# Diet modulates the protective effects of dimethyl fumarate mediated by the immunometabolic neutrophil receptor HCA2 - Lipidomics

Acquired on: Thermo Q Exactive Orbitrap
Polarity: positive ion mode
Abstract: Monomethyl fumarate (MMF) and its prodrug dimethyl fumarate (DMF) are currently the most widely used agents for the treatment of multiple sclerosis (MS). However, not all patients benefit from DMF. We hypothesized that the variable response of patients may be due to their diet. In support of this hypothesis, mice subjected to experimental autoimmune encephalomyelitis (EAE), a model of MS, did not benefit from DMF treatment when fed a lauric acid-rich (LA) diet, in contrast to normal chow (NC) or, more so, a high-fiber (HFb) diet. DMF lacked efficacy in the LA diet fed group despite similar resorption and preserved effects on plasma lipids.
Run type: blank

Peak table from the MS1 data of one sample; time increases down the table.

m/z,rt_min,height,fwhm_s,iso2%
1079.787,16.53,9.3e3,11,-
914.832,16.53,9.1e3,17,-
1037.784,16.53,9.0e3,10,-
1155.815,16.56,1.2e4,21,-
784.669,16.56,1.1e4,33,-
886.843,16.56,1.0e4,28,-
958.820,16.56,1.0e4,22,-
451.892,16.56,1.0e4,92,-
961.807,16.56,9.0e3,6,-
438.380,16.56,8.6e3,202,-
816.831,16.56,7.5e3,7,-
749.551,16.61,1.2e4,9,-
513.424,16.61,8.2e3,36,-
493.124,16.61,7.2e3,14,-
706.936,16.61,7.1e3,17,-
496.875,16.63,1.0e4,10,-
979.822,16.63,1.0e4,11,-
916.750,16.65,9.7e3,14,-
363.311,16.68,8.1e3,35,-
390.959,16.68,7.4e3,20,-
456.887,16.70,9.2e3,36,-
1199.763,16.70,7.4e3,14,-
908.867,16.73,9.4e3,29,-
818.786,16.73,9.2e3,11,-
910.901,16.73,7.9e3,13,-
1460.237,16.73,7.7e3,6,-
736.846,16.73,7.3e3,10,-
311.295,16.75,7.1e3,25,-
658.513,16.77,7.1e3,17,-
443.207,16.77,6.8e3,26,-
1218.371,16.80,3.2e4,7,-
1037.781,16.85,9.5e3,16,-
1246.772,16.85,7.5e3,14,-
1077.800,16.87,7.4e3,13,-
281.173,16.87,6.7e3,20,-
709.545,16.92,3.2e4,10,-
704.589,16.92,1.2e4,6,-
870.802,16.92,7.3e3,15,-
774.924,16.92,6.8e3,6,-
693.547,16.94,2.1e4,10,-
671.567,16.94,1.7e4,12,-
774.277,16.94,7.2e3,20,-
749.594,16.99,7.7e3,11,-
721.511,17.02,6.7e3,14,-
1353.360,17.04,1.4e4,10,85
1249.258,17.04,9.0e3,15,-
656.585,17.06,2.4e4,146,-
407.046,17.06,1.8e4,22,-
687.556,17.06,8.3e3,16,-
541.877,17.06,8.1e3,14,-
661.540,17.09,2.1e4,25,-
533.456,17.09,7.7e3,32,-
510.894,17.11,1.2e4,19,-
551.506,17.11,7.9e3,9,-
456.840,17.14,9.9e3,32,-
658.513,17.16,8.9e3,21,-
1004.809,17.18,1.3e4,46,-
503.909,17.18,1.0e4,281,-
914.829,17.18,9.8e3,21,-
928.844,17.18,9.7e3,58,-
256.264,17.18,9.6e3,122,-
1274.798,17.18,9.3e3,25,-
1026.811,17.18,8.5e3,24,-
1012.794,17.18,8.5e3,23,-
1097.324,17.20,3.1e4,7,42
1095.328,17.20,2.6e4,7,-
900.784,17.20,1.2e4,18,-
448.918,17.20,1.2e4,201,-
907.830,17.20,1.2e4,80,-
1223.804,17.20,1.1e4,18,-
536.880,17.20,1.1e4,94,-
792.868,17.20,1.0e4,76,-
1277.770,17.20,1.0e4,15,-
1199.761,17.20,9.4e3,24,-
818.864,17.20,8.6e3,30,-
858.842,17.20,8.6e3,27,-
604.867,17.20,8.4e3,10,-
1101.036,17.20,7.8e3,25,-
1328.773,17.20,7.6e3,27,-
940.812,17.23,1.4e4,8,-
1039.272,17.23,1.2e4,7,-
805.846,17.23,1.2e4,37,-
722.865,17.23,1.2e4,7,-
571.898,17.23,1.2e4,61,-
870.799,17.23,1.1e4,10,-
802.867,17.23,1.0e4,28,-
628.501,17.23,1.0e4,216,-
644.497,17.23,1.0e4,253,-
764.810,17.23,9.5e3,36,-
911.833,17.23,9.1e3,37,-
793.828,17.23,8.2e3,24,-
1105.767,17.23,7.8e3,13,-
1250.754,17.25,1.3e4,28,-
639.887,17.25,1.1e4,224,-
1117.755,17.25,1.1e4,17,-
1084.790,17.25,9.8e3,33,-
1112.822,17.25,8.9e3,18,-
761.592,17.25,8.8e3,69,-
372.102,17.25,6.9e3,11,-
980.799,17.27,1.3e4,7,-
656.893,17.27,1.3e4,429,-
979.821,17.27,1.1e4,58,-
1047.810,17.27,1.1e4,26,-
814.879,17.27,1.1e4,137,-
860.856,17.27,9.9e3,24,-
846.841,17.27,9.6e3,30,-
612.185,17.27,8.4e3,30,-
443.206,17.27,7.9e3,22,-
945.812,17.30,2.3e4,14,-
822.847,17.30,1.3e4,120,-
773.629,17.30,1.0e4,24,-
397.311,17.30,9.9e3,31,-
1057.821,17.30,9.5e3,30,-
698.822,17.30,9.3e3,28,-
600.870,17.30,8.6e3,50,-
550.527,17.30,7.9e3,22,-
532.882,17.30,7.6e3,27,-
778.854,17.32,1.2e4,46,-
1043.807,17.32,9.1e3,15,-
332.163,17.32,8.3e3,11,-
1264.768,17.32,8.1e3,23,-
842.911,17.37,9.9e3,18,-
1293.392,17.39,3.0e4,8,81
1292.391,17.39,2.3e4,8,-
513.424,17.39,7.7e3,26,-
625.239,17.41,8.8e3,24,-
774.923,17.44,8.9e3,27,-
799.646,17.44,7.4e3,10,-
661.672,17.44,7.2e3,10,-
716.656,17.44,7.0e3,8,-
1166.796,17.46,1.0e4,28,-
456.840,17.48,1.1e4,11,-
524.828,17.48,9.1e3,11,-
385.348,17.53,8.0e3,18,-
309.279,17.53,6.9e3,15,-
407.046,17.56,1.4e4,20,-
778.854,17.56,8.5e3,13,-
1428.376,17.58,1.6e4,7,-
1427.376,17.58,1.2e4,7,-
456.886,17.58,1.1e4,27,-
465.102,17.61,8.1e3,27,-
297.242,17.61,7.0e3,23,-
494.485,17.63,1.0e4,24,-
961.808,17.63,8.2e3,10,-
689.571,17.65,2.7e4,35,-
607.568,17.65,1.2e4,8,-
861.816,17.65,1.1e4,94,-
724.880,17.65,9.8e3,31,-
1026.818,17.65,7.3e3,7,-
390.958,17.65,7.2e3,9,-
492.121,17.65,7.0e3,12,-
684.616,17.68,1.9e4,81,-
890.833,17.73,1.0e4,7,-
1019.033,17.73,9.8e3,54,-
569.490,17.73,8.7e3,13,-
764.809,17.75,1.2e4,12,-
944.805,17.77,1.4e4,61,-
930.778,17.77,1.1e4,9,-
1033.048,17.77,1.1e4,47,-
1006.831,17.77,1.1e4,61,-
651.574,17.77,1.0e4,24,-
704.897,17.77,9.2e3,37,-
520.439,17.77,9.2e3,41,-
1169.344,17.79,3.2e4,7,-
1113.288,17.79,1.7e4,7,-
1196.783,17.79,1.5e4,99,-
935.735,17.79,1.3e4,46,-
1155.816,17.79,1.3e4,35,-
1077.798,17.79,1.3e4,36,-
1020.795,17.79,1.2e4,81,-
696.824,17.79,1.2e4,95,-
1047.800,17.79,1.2e4,10,-
1195.769,17.79,1.2e4,55,-
1277.770,17.79,1.2e4,11,-
734.880,17.79,1.1e4,56,-
940.812,17.79,1.1e4,29,-
1115.791,17.79,1.0e4,15,-
1142.804,17.79,1.0e4,8,-
573.524,17.79,9.6e3,31,-
658.512,17.79,9.5e3,38,-
600.870,17.79,9.4e3,14,-
1008.798,17.79,9.2e3,18,-
818.856,17.79,8.9e3,22,-
954.836,17.81,1.6e4,27,-
952.808,17.81,1.4e4,93,-
922.760,17.81,1.3e4,52,-
562.508,17.81,1.3e4,111,-
884.817,17.81,1.2e4,24,-
628.500,17.81,1.1e4,10,-
1044.839,17.81,1.1e4,9,-
943.815,17.81,9.9e3,11,-
911.830,17.81,9.4e3,14,-
604.869,17.81,9.3e3,51,-
1263.756,17.81,9.0e3,7,-
284.295,17.81,8.8e3,52,-
578.558,17.81,8.6e3,27,-
966.786,17.81,8.1e3,15,-
873.832,17.84,1.7e4,123,-
1250.756,17.84,1.2e4,30,-
1057.826,17.84,1.2e4,30,-
672.857,17.84,1.1e4,84,-
1048.785,17.84,8.9e3,28,-
950.854,17.84,8.6e3,34,-
754.860,17.86,1.1e4,42,-
1012.792,17.86,8.7e3,8,-
256.264,17.86,8.5e3,27,-
872.824,17.88,1.4e4,120,-
1199.759,17.88,1.2e4,33,-
1166.793,17.88,1.0e4,11,-
1145.787,17.88,9.2e3,17,-
793.828,17.88,8.2e3,16,-
1101.037,17.88,7.6e3,17,-
1366.409,17.90,2.2e4,9,-
945.809,17.90,1.1e4,15,-
900.785,17.90,1.0e4,30,-
1088.781,17.90,9.4e3,10,-
1168.752,17.90,8.1e3,7,-
288.922,17.93,9.0e3,21,-
741.604,18.00,1.3e4,17,-
502.973,18.00,1.1e4,201,-
826.858,18.00,7.5e3,9,-
1501.397,18.03,1.3e4,8,84
690.575,18.03,1.0e4,18,-
385.348,18.03,8.3e3,19,-
860.859,18.03,7.5e3,16,-
889.751,18.05,1.6e4,13,-
734.667,18.05,7.7e3,7,-
936.739,18.08,1.0e4,21,-
732.620,18.10,3.3e4,11,-
750.797,18.10,1.0e4,101,-
722.867,18.10,8.0e3,14,-
734.881,18.12,7.2e3,13,-
715.588,18.14,1.4e4,29,-
937.749,18.14,1.2e4,60,-
924.773,18.14,1.0e4,28,-
510.894,18.14,9.0e3,11,-
397.311,18.14,8.2e3,10,-
496.876,18.14,7.0e3,8,-
399.180,18.14,6.9e3,14,-
407.046,18.17,2.3e4,10,-
767.619,18.17,1.0e4,12,-
954.840,18.19,8.5e3,8,-
904.835,18.19,8.3e3,11,-
764.811,18.19,7.7e3,8,-
1034.815,18.21,1.1e4,17,-
842.912,18.21,7.9e3,14,-
456.840,18.24,1.2e4,17,-
958.823,18.26,1.5e4,25,-
363.311,18.26,1.3e4,87,-
474.404,18.26,1.2e4,48,-
696.824,18.26,1.1e4,29,-
451.892,18.26,8.5e3,10,-
1441.427,18.28,3.2e4,7,96
1247.360,18.28,3.1e4,6,-
1440.421,18.28,2.2e4,7,-
565.129,18.28,1.3e4,684,-
858.843,18.28,1.2e4,15,-
881.760,18.28,1.2e4,60,-
1022.822,18.28,1.2e4,30,-
897.881,18.28,1.1e4,18,-
443.206,18.28,1.0e4,26,-
277.199,18.28,1.0e4,12,-
1044.837,18.31,1.4e4,18,-
485.114,18.31,1.3e4,110,-
790.854,18.31,1.3e4,31,-
639.886,18.31,1.2e4,24,-
475.416,18.31,1.1e4,133,-
656.892,18.31,1.0e4,36,-
628.553,18.31,1.0e4,49,-
688.522,18.31,1.0e4,8,-
1008.805,18.31,9.8e3,11,-
746.892,18.31,9.7e3,116,-
846.840,18.31,9.5e3,10,-
944.804,18.33,1.8e4,63,-
882.866,18.33,1.6e4,31,-
926.830,18.33,1.4e4,28,-
570.960,18.33,1.4e4,160,-
814.880,18.33,1.3e4,25,-
1199.760,18.33,1.3e4,48,-
672.857,18.33,1.3e4,26,-
1088.777,18.33,1.3e4,7,-
890.834,18.33,1.3e4,44,-
1277.773,18.33,1.3e4,8,-
674.637,18.33,1.2e4,22,-
802.867,18.33,1.1e4,42,-
936.828,18.33,1.1e4,10,-
818.861,18.33,1.1e4,40,-
1115.796,18.33,1.1e4,10,-
557.134,18.33,1.1e4,86,-
1101.036,18.33,1.1e4,8,-
1018.840,18.33,1.1e4,15,-
281.173,18.33,1.0e4,24,-
911.834,18.33,1.0e4,33,-
1223.801,18.33,8.6e3,22,-
978.884,18.33,8.5e3,7,-
590.540,18.35,1.7e4,132,-
1246.767,18.35,1.4e4,99,-
1145.784,18.35,1.2e4,14,-
805.846,18.35,1.2e4,44,-
1037.781,18.35,1.1e4,7,-
465.102,18.35,1.0e4,32,-
494.484,18.35,1.0e4,49,-
658.512,18.35,9.0e3,30,-
560.873,18.35,8.6e3,24,-
1076.794,18.35,8.1e3,15,-
801.661,18.37,1.3e4,10,-
897.073,18.37,1.2e4,113,-
503.909,18.37,1.1e4,7,-
500.935,18.37,1.0e4,43,-
1004.812,18.37,9.9e3,18,-
678.905,18.37,8.7e3,11,-
309.279,18.37,8.5e3,13,-
476.134,18.40,1.3e4,44,-
1048.787,18.40,1.3e4,19,-
1032.859,18.40,1.2e4,26,-
979.821,18.40,1.2e4,49,-
724.880,18.40,1.1e4,14,-
818.785,18.40,9.8e3,37,-
686.871,18.40,9.4e3,133,-
793.827,18.40,8.8e3,7,-
1576.412,18.45,1.3e4,7,-
755.619,18.47,1.6e4,22,-
284.295,18.47,8.5e3,12,-
828.695,18.49,1.3e4,29,-
833.651,18.49,1.1e4,11,-
764.810,18.49,7.6e3,11,-
718.671,18.51,1.2e4,13,-
719.675,18.51,9.8e3,12,-
452.930,18.51,7.8e3,15,-
513.425,18.51,6.7e3,7,-
634.643,18.54,9.5e3,39,-
841.693,18.54,8.8e3,8,-
592.815,18.56,8.6e3,10,-
1895.509,18.58,1.0e4,6,-
952.776,18.61,1.5e4,6,-
704.898,18.61,8.2e3,15,-
1515.445,18.65,2.0e4,10,96
833.650,18.65,9.9e3,7,-
1098.810,18.70,1.9e4,96,-
804.835,18.70,1.1e4,30,-
1183.781,18.70,1.1e4,10,-
381.316,18.70,1.0e4,52,-
1318.380,18.72,2.9e4,8,110
991.807,18.72,2.7e4,107,-
989.837,18.72,1.8e4,60,-
546.833,18.72,1.5e4,172,-
1223.798,18.72,1.5e4,9,-
884.818,18.72,1.4e4,49,-
814.878,18.72,1.3e4,18,-
750.797,18.72,1.2e4,45,-
1012.793,18.72,1.2e4,23,-
802.868,18.72,1.1e4,15,-
1166.794,18.72,1.1e4,30,-
1318.741,18.72,1.1e4,18,-
628.501,18.72,1.1e4,22,-
886.772,18.72,1.1e4,20,-
940.813,18.72,9.7e3,12,-
1088.779,18.72,9.5e3,29,-
1094.797,18.72,9.3e3,12,-
298.347,18.72,9.0e3,18,-
712.647,18.74,2.8e4,20,-
675.590,18.74,1.4e4,15,-
1274.800,18.74,1.3e4,20,-
503.909,18.74,1.2e4,27,-
734.879,18.74,1.2e4,22,-
774.921,18.74,1.2e4,12,-
950.852,18.74,1.2e4,24,-
1048.787,18.74,1.2e4,16,-
256.263,18.74,1.1e4,16,-
868.842,18.74,1.1e4,19,-
387.326,18.74,1.1e4,20,-
919.817,18.74,1.0e4,10,-
451.891,18.74,1.0e4,31,-
399.179,18.74,1.0e4,25,-
532.882,18.74,8.9e3,11,-
972.776,18.76,1.7e4,8,-
1057.822,18.76,1.6e4,37,-
1033.048,18.76,1.4e4,67,-
1084.791,18.76,1.4e4,22,-
1145.783,18.76,1.3e4,16,-
1047.809,18.76,1.3e4,45,-
448.918,18.76,1.2e4,29,-
1032.858,18.76,1.2e4,18,-
701.607,18.76,1.2e4,22,-
911.830,18.76,1.1e4,12,-
557.133,18.76,1.1e4,11,-
746.892,18.76,1.0e4,19,-
790.853,18.76,1.0e4,16,-
784.583,18.76,1.0e4,30,-
415.128,18.76,9.8e3,38,-
1022.818,18.79,1.4e4,26,-
436.898,18.79,1.1e4,265,-
606.588,18.79,9.4e3,9,-
628.196,18.81,1.3e4,97,-
1008.800,18.81,1.1e4,23,-
1142.808,18.81,1.0e4,31,-
552.487,18.81,9.9e3,22,-
372.102,18.81,9.2e3,37,-
738.663,18.83,2.8e4,20,-
1062.799,18.83,1.3e4,12,-
